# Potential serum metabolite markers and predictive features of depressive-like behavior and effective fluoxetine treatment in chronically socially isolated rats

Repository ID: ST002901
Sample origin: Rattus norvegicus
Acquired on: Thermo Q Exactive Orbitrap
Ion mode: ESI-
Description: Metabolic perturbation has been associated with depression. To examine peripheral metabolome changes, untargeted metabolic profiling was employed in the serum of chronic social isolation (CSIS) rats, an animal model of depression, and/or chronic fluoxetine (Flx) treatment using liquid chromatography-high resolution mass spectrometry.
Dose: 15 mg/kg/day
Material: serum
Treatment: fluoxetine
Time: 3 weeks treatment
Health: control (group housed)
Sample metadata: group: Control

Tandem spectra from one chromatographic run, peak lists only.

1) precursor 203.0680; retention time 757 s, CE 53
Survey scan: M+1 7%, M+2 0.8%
**big peaks (above 40% of base peak)** 74.0250 142.0709 166.9405 170.8307 186.0615

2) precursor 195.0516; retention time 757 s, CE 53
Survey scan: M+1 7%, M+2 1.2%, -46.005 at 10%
**big peaks (above 40% of base peak)** 56.9196 57.0411 83.9061 90.1278 91.9922 153.9406 165.7932

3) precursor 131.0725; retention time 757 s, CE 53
**big peaks (above 40% of base peak)** 73.9748 85.0663 113.8740 114.0211 131.0737
**mid-size peaks (10-40%)** 69.9515

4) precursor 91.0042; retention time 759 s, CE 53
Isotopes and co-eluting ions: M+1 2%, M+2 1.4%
**big peaks (above 40% of base peak)** 51.6075 56.8484 73.2749 78.7827 87.7090

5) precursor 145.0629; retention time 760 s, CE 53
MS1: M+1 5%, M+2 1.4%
**big peaks (above 40% of base peak)** 71.0358 91.9751 96.0171 145.0633

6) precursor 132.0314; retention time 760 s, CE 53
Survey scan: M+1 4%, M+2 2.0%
**big peaks (above 40% of base peak)** 88.0410
**mid-size peaks (10-40%)** 71.0143 132.0314

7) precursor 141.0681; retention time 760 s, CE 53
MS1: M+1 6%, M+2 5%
**big peaks (above 40% of base peak)** 141.0683
**mid-size peaks (10-40%)** 58.8554 79.4133 107.7848 111.7212 122.2940

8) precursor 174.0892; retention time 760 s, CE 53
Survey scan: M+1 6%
**big peaks (above 40% of base peak)** 132.0876
**mid-size peaks (10-40%)** 131.0477 131.0837
**small peaks (below 10%)** 74.0248

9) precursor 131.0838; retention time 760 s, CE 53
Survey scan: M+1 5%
**big peaks (above 40% of base peak)** 88.0411
**mid-size peaks (10-40%)** 71.0141 99.9485 115.0046

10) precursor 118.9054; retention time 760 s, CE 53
**big peaks (above 40% of base peak)** 51.5559 52.3050 60.3135 62.2177 73.7716 77.0215 94.4527 102.8030

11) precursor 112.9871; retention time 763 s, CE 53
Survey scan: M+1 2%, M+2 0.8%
**big peaks (above 40% of base peak)** 68.9957
**mid-size peaks (10-40%)** 85.0301 85.4218
**small peaks (below 10%)** 85.1240 85.6162

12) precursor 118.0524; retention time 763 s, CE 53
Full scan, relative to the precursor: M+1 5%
**big peaks (above 40% of base peak)** 72.0092 74.0250 118.0524
**mid-size peaks (10-40%)** 91.9765

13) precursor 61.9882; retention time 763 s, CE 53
**big peaks (above 40% of base peak)** 61.9883

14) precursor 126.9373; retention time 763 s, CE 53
**big peaks (above 40% of base peak)** 82.9463 91.9755
**mid-size peaks (10-40%)** 51.3636 80.8742

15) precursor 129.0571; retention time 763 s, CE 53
**big peaks (above 40% of base peak)** 54.2051 61.5964 63.6253 70.5664 80.0090 84.9436 120.6496

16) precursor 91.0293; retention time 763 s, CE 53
**big peaks (above 40% of base peak)** 91.0292
**mid-size peaks (10-40%)** 52.2007 53.9298 56.7166 57.0636 63.1895 67.7513 70.2569 80.6434

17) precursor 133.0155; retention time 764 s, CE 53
**big peaks (above 40% of base peak)** 71.0138 115.0054
**mid-size peaks (10-40%)** 72.9931 133.0156

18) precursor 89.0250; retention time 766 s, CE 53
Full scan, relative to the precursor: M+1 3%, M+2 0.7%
**big peaks (above 40% of base peak)** 89.0251
**small peaks (below 10%)** 71.0139 87.0096

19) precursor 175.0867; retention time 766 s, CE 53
**big peaks (above 40% of base peak)** 132.0876
**mid-size peaks (10-40%)** 131.0839

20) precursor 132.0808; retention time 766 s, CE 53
**big peaks (above 40% of base peak)** 88.0411
**mid-size peaks (10-40%)** 71.0141 105.8619

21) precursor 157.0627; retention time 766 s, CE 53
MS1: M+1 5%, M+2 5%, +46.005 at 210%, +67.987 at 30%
**big peaks (above 40% of base peak)** 83.0618 89.0250 91.9759 114.0574 157.0635
**mid-size peaks (10-40%)** 127.1354

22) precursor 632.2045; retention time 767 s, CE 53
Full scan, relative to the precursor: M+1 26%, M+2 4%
**big peaks (above 40% of base peak)** 151.9567 166.8539 194.9381 283.6921 449.1695 464.4891 632.2080

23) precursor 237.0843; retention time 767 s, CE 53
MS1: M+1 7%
**big peaks (above 40% of base peak)** 61.9882
**mid-size peaks (10-40%)** 52.0306 55.6463 57.0989 57.8468 60.5569 72.8619 75.4938

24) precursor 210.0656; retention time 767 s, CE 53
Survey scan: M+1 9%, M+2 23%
**big peaks (above 40% of base peak)** 53.2025 53.8784 58.1173 85.1807 89.5046 91.9754 92.1410 125.0030

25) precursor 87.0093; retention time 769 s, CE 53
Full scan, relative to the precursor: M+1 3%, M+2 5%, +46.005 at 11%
**big peaks (above 40% of base peak)** 87.0091
**mid-size peaks (10-40%)** 55.0318 64.0924 64.7101 81.7387

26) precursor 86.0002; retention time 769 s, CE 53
**big peaks (above 40% of base peak)** 71.3958 86.0004

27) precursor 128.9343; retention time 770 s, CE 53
**big peaks (above 40% of base peak)** 54.8554 65.3801 66.3790 84.9437 110.2278 118.3125

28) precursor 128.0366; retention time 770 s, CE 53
**big peaks (above 40% of base peak)** 128.0367
**mid-size peaks (10-40%)** 66.3474 126.4347

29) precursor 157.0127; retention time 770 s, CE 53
**big peaks (above 40% of base peak)** 89.0252
**mid-size peaks (10-40%)** 53.6268 58.0525 61.1604 68.6748 75.7916 84.8831 88.1946

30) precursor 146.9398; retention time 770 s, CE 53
**big peaks (above 40% of base peak)** 58.5843 61.9882 63.8762 86.7999 91.9752 102.9498 103.8143 120.5168 138.5643

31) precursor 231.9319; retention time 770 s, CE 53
**big peaks (above 40% of base peak)** 91.9746 111.1503 131.0841 159.7278
**mid-size peaks (10-40%)** 57.3679 59.4176 60.6236 65.3508

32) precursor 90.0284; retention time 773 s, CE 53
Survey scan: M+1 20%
**big peaks (above 40% of base peak)** 90.0285
**small peaks (below 10%)** 56.9560 70.1032 74.0970

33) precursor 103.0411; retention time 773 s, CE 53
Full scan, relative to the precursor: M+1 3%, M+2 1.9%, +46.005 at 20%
**big peaks (above 40% of base peak)** 72.0091 74.0250
**mid-size peaks (10-40%)** 95.3419

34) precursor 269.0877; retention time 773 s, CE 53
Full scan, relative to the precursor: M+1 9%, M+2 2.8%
**big peaks (above 40% of base peak)** 89.0251
**mid-size peaks (10-40%)** 58.9471 85.9803 91.9744 102.9723

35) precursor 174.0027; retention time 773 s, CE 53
**big peaks (above 40% of base peak)** 131.0837
**mid-size peaks (10-40%)** 61.9883

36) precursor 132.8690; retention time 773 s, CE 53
**big peaks (above 40% of base peak)** 132.8692
**mid-size peaks (10-40%)** 71.0138 91.9766 115.0051

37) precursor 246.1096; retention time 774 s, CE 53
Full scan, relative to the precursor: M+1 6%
**big peaks (above 40% of base peak)** 57.2345 63.2111 63.7599 74.0249 79.3375 87.5159 91.5741 91.9323 128.5019 153.3387 246.1085

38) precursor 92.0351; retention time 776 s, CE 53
**big peaks (above 40% of base peak)** 92.0352
**small peaks (below 10%)** 52.6656 55.6690 57.3848 57.4719 78.0491 78.5596 88.6204

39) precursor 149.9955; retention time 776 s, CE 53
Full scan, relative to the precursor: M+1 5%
**big peaks (above 40% of base peak)** 51.7204 74.9903 93.2541 103.9226 107.2354 149.9956

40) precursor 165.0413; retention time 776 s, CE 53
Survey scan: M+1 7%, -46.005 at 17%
**big peaks (above 40% of base peak)** 75.0089 165.0417
**mid-size peaks (10-40%)** 60.3862 89.6717 92.4815 110.6009 149.5041 161.9887 162.3769

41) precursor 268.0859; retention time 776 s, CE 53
**big peaks (above 40% of base peak)** 89.0073 167.0396 268.0863
**mid-size peaks (10-40%)** 77.9581 149.0288

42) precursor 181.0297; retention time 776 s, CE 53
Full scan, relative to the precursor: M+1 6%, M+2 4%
**big peaks (above 40% of base peak)** 79.9577 181.0300
**mid-size peaks (10-40%)** 91.9740 106.9820
**small peaks (below 10%)** 65.9987 80.9653 100.0887

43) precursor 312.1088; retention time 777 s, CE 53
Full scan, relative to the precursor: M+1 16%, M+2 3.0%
**big peaks (above 40% of base peak)** 51.3366 71.0139 76.2602 85.5538 88.0033 91.9742 96.7238 119.5535 145.7834 247.6271

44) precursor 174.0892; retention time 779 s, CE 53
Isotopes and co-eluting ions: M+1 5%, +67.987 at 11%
**big peaks (above 40% of base peak)** 61.9883 131.0837
**small peaks (below 10%)** 53.9352 104.9925

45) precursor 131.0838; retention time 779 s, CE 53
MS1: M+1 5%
**big peaks (above 40% of base peak)** 131.0839
**mid-size peaks (10-40%)** 59.2809 59.3101 85.0668

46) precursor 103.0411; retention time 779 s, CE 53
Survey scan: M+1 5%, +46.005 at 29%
**big peaks (above 40% of base peak)** 57.0344 59.0137 73.0296 103.0412
**mid-size peaks (10-40%)** 79.0747

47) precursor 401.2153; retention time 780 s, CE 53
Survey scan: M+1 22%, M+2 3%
**big peaks (above 40% of base peak)** 131.0838 401.2150
**mid-size peaks (10-40%)** 56.0532 91.9741 96.0101 171.8251 187.9209 346.7473 347.0078 353.3483

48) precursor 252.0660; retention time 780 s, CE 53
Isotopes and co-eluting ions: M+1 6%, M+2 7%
**big peaks (above 40% of base peak)** 79.9576 252.0656
**mid-size peaks (10-40%)** 77.1067 80.9656 106.9820 124.0084
**small peaks (below 10%)** 71.0144 75.9720

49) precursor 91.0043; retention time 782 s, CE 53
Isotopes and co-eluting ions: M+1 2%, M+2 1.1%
**big peaks (above 40% of base peak)** 51.7033 61.9062 68.6703 81.1119

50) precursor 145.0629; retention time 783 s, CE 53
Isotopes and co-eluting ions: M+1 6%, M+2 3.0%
**big peaks (above 40% of base peak)** 91.9758 127.0526 145.0637
**mid-size peaks (10-40%)** 74.0544 83.9780 130.8358

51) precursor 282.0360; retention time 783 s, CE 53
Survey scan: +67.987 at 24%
**big peaks (above 40% of base peak)** 78.9594
**mid-size peaks (10-40%)** 140.0129 214.0488
**small peaks (below 10%)** 92.9969
